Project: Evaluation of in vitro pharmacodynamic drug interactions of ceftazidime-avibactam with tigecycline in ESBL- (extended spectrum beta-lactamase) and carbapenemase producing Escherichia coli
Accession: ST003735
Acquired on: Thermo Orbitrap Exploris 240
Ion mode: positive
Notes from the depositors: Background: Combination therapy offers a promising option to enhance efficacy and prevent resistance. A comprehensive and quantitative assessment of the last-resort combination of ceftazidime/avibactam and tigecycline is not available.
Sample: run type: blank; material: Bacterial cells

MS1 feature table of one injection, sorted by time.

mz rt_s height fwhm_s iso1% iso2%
104.0705 1049 2.1e5 36 - -
269.1066 1049 1.7e4 92 - -
174.1275 1049 1.3e4 32 - -
89.0596 1050 3.9e4 301 - -
182.1286 1050 1.5e4 80 - -
131.0813 1050 1.4e4 7 - -
363.3101 1050 1.3e4 52 - -
68.0493 1050 1.3e4 14 - -
82.0649 1050 1.3e4 20 - -
303.8833 1051 6.6e4 8 - -
491.8180 1051 1.8e4 7 - -
117.0671 1051 1.7e4 37 - -
177.0769 1051 1.4e4 15 - -
466.8165 1051 1.4e4 7 - -
193.0969 1051 1.4e4 24 - -
231.1337 1052 1.8e4 29 - -
156.1210 1052 1.5e4 123 - -
208.1330 1052 1.4e4 12 - -
184.1523 1052 1.3e4 10 - -
393.3386 1052 1.3e4 12 - -
174.1123 1052 1.3e4 22 - -
158.9611 1053 4.3e4 8 - -
453.7837 1053 1.9e4 7 - -
701.5253 1053 1.7e4 7 - -
193.1333 1053 1.5e4 55 - -
494.8110 1054 1.9e5 8 15 -
759.2332 1054 2.5e4 15 - -
186.9560 1054 1.7e4 7 - -
60.0555 1054 1.5e4 22 - -
521.7717 1054 1.3e4 7 - -
253.1544 1055 1.9e4 66 - -
176.0816 1055 1.7e4 76 - -
169.0605 1055 1.3e4 12 - -
739.8853 1055 2.2e4 14 107 -
184.1329 1055 1.8e4 38 - -
609.6035 1055 1.4e4 10 - -
138.0660 1055 1.3e4 17 - -
74.0599 1056 2.3e5 17 - -
148.0867 1056 1.4e4 30 - -
96.0555 1056 1.4e4 19 - -
778.5798 1057 2.8e4 17 - -
740.5543 1057 1.9e4 14 - -
720.8725 1057 1.6e4 15 - -
130.0497 1059 2.0e5 102 - -
504.8328 1059 2.3e4 36 - -
507.8432 1059 2.2e4 16 - -
299.8889 1059 1.9e4 18 - -
84.0806 1060 1.6e5 69 9 -
106.0497 1060 1.3e5 18 - -
778.9150 1060 3.0e4 11 - -
798.9298 1060 2.5e4 12 - -
285.1442 1060 1.8e4 40 - -
326.2070 1061 1.7e4 119 - -
271.1843 1061 1.5e4 17 - -
158.1538 1061 1.2e4 18 - -
759.5673 1062 2.4e4 26 83 -
156.0720 1062 1.5e4 69 - -
138.1024 1062 1.4e4 18 - -
798.5959 1063 3.4e4 21 - -
100.0504 1063 1.7e4 96 - -
101.1072 1063 1.6e4 52 - -
148.0603 1063 1.4e4 19 - -
75.0632 1063 1.4e4 38 - -
494.8112 1064 2.7e5 4 - -
490.8168 1064 1.2e5 4 - -
228.4185 1064 2.2e4 22 - -
779.5826 1064 1.9e4 13 - -
354.9316 1064 1.6e4 72 - -
225.1595 1064 1.2e4 13 - -
817.9439 1065 3.6e4 17 - -
856.9723 1065 2.5e4 19 - -
122.0781 1065 1.9e4 30 - -
797.9275 1066 4.1e4 7 101 -
198.1316 1066 1.2e4 11 - -
855.9687 1067 4.1e4 13 120 -
779.2489 1067 2.7e4 17 - -
646.7368 1067 2.4e4 9 - -
141.0657 1067 1.5e4 49 - -
275.1388 1067 1.4e4 5 - -
132.0653 1067 2.4e5 60 - -
494.8111 1067 1.5e5 6 - -
508.8270 1067 3.1e4 23 - -
594.6002 1067 1.8e4 28 - -
126.0911 1067 1.7e4 69 - -
163.0977 1067 1.6e4 14 - -
137.0456 1067 1.4e4 11 - -
332.3172 1067 1.3e4 21 - -
836.6217 1068 3.5e4 21 155 -
817.2744 1068 3.4e4 20 150 -
837.6246 1068 2.7e4 16 - -
876.3189 1068 2.3e4 10 - -
139.0493 1068 1.3e4 6 - -
856.6379 1069 4.8e4 11 - -
818.2780 1069 2.1e4 16 - -
660.9958 1069 2.1e4 24 - -
210.1599 1069 1.3e4 12 - -
676.2581 1070 2.6e4 16 - -
895.3326 1071 4.2e4 13 - -
661.2465 1071 3.3e4 19 - -
690.0165 1071 2.9e4 19 128 -
178.0973 1071 1.6e4 16 - -
68.0493 1071 1.4e4 13 - -
690.2672 1072 6.2e4 11 - -
895.6664 1072 2.7e4 8 - -
646.9873 1072 1.9e4 16 - -
174.0758 1072 1.5e4 52 - -
170.0922 1072 1.4e4 17 - -
340.2228 1072 1.3e4 47 - -
193.1333 1072 1.3e4 24 - -
228.4167 1073 2.6e4 106 - -
690.7690 1073 2.4e4 10 - -
112.0504 1073 1.4e4 17 - -
123.1028 1073 1.4e4 29 - -
875.3164 1074 3.4e4 16 160 -
661.4978 1074 2.3e4 18 - -
143.9588 1074 1.4e4 12 - -
675.7572 1075 4.5e4 14 - -
342.2020 1075 1.4e4 17 - -
490.8168 1076 9.9e4 5 - -
705.0288 1076 4.7e4 10 - -
527.8487 1076 3.7e4 8 - -
675.5061 1076 3.7e4 8 79 -
894.6631 1076 3.0e4 21 - -
84.0442 1077 8.9e4 100 - -
734.3003 1077 3.0e4 17 - -
174.1275 1077 1.7e4 51 - -
332.3433 1077 1.6e4 32 - -
279.1700 1077 1.6e4 63 - -
200.9722 1077 1.3e4 9 - -
101.0789 1077 1.3e4 10 - -
719.5392 1078 6.0e4 15 - -
719.0376 1078 4.1e4 17 51 -
792.3420 1078 2.7e4 29 - -
164.0915 1078 1.7e4 91 - -
117.0673 1078 1.5e4 15 - -
200.1643 1078 1.5e4 9 - -
289.1544 1078 1.3e4 11 - -
894.9978 1079 3.8e4 19 - -
704.5270 1079 3.5e4 20 - -
762.5689 1079 2.7e4 27 71 -
778.0818 1079 1.6e4 8 - -
734.5512 1079 1.6e4 20 - -
212.1109 1079 1.3e4 9 - -
147.0763 1079 1.3e4 13 - -
74.0599 1080 2.2e5 34 - -
733.7989 1080 6.8e4 15 - -
704.7776 1080 5.2e4 15 60 -
719.2882 1080 5.0e4 21 69 -
733.5481 1080 3.6e4 18 135 -
316.2227 1080 1.5e4 20 - -
748.3090 1081 7.8e4 13 50 -
490.8167 1081 5.9e4 6 - -
748.0579 1081 3.6e4 13 68 -
259.1649 1081 1.3e4 10 - -
195.1126 1081 5.4e4 54 - -
739.8854 1081 1.8e4 7 - -
66.0337 1081 1.8e4 124 - -
117.0672 1081 1.6e4 5 - -
89.0708 1081 1.5e4 38 - -
195.9932 1082 2.1e4 80 - -
748.5599 1083 5.2e4 13 - -
792.5921 1083 1.8e4 10 - -
186.1486 1083 1.3e4 18 - -
791.8407 1084 5.1e4 10 - -
777.3301 1084 5.0e4 18 - -
792.0912 1084 4.3e4 21 - -
332.3174 1084 1.9e4 6 - -
122.0781 1084 1.6e4 9 - -
96.0555 1084 1.4e4 7 - -
560.5199 1084 1.3e4 16 - -
132.1034 1085 3.5e4 7 - -
256.1764 1085 1.5e4 75 - -
236.1221 1085 1.5e4 31 - -
195.0875 1085 1.4e4 15 - -
762.8197 1086 5.7e4 18 84 -
763.0705 1086 4.4e4 19 - -
821.1122 1086 3.2e4 14 - -
820.8611 1086 3.0e4 27 - -
835.6221 1086 2.1e4 17 - -
473.2505 1086 2.0e4 26 - -
174.0759 1086 1.4e4 21 - -
117.0669 1086 1.3e4 8 - -
777.0791 1087 2.5e4 30 - -
310.1756 1087 1.3e4 6 - -
259.1075 1087 1.3e4 11 - -
777.5807 1088 4.3e4 17 - -
777.8317 1088 4.0e4 13 - -
701.5252 1088 1.4e4 7 - -
208.1079 1088 1.3e4 30 - -
806.3506 1089 3.7e4 19 87 -
122.0787 1089 1.6e4 8 - -
68.0493 1089 1.4e4 20 - -
658.5090 1090 1.9e4 17 - -
393.2972 1090 1.4e4 5 - -
104.0705 1091 2.1e5 24 - -
778.9143 1091 1.6e4 11 86 -
720.8725 1091 1.5e4 17 - -
168.1130 1091 1.3e4 29 - -
798.2619 1091 1.3e4 6 - -
817.9436 1091 1.3e4 8 - -
